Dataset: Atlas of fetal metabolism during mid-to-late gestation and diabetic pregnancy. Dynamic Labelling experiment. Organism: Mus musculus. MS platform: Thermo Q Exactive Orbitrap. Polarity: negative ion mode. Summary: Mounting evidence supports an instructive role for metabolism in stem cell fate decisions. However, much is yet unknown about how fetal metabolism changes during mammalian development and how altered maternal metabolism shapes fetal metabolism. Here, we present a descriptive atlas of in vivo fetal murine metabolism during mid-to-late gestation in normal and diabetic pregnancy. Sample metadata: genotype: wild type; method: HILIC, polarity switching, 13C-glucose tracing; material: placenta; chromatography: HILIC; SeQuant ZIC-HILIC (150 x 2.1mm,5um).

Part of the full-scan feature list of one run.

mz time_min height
213.1481 1.68 1.8e5
569.2687 1.68 1.4e5
195.1375 1.68 8.5e4
772.5245 1.68 8.2e4
249.1480 1.68 7.0e4
774.5370 1.68 6.9e4
227.1635 1.68 5.9e4
169.1216 1.72 1.1e5
199.1323 1.72 8.9e4
187.1324 1.72 6.2e4
167.0522 1.72 3.0e4
840.5347 1.77 1.7e5
363.2162 1.77 1.6e5
211.1325 1.77 1.4e5
239.0584 1.77 1.4e5
185.1166 1.77 1.3e5
816.5352 1.77 1.3e5
223.0269 1.77 1.3e5
119.0485 1.77 1.2e5
200.1276 1.77 1.1e5
894.5818 1.77 1.0e5
890.5508 1.77 7.6e4
134.8929 1.77 6.3e4
141.0904 1.77 6.0e4
227.0910 1.77 4.2e4
223.1324 1.77 3.6e4
431.1319 1.82 1.8e5
171.1010 1.82 1.7e5
290.2114 1.82 1.7e5
252.2321 1.82 1.3e5
156.1012 1.82 1.3e5
617.4715 1.82 1.2e5
308.2215 1.82 1.1e5
159.1010 1.82 1.1e5
210.1484 1.82 1.1e5
140.0700 1.82 7.2e4
182.1170 1.82 7.0e4
173.1167 1.82 6.6e4
828.5715 1.82 5.6e4
127.0748 1.82 5.5e4
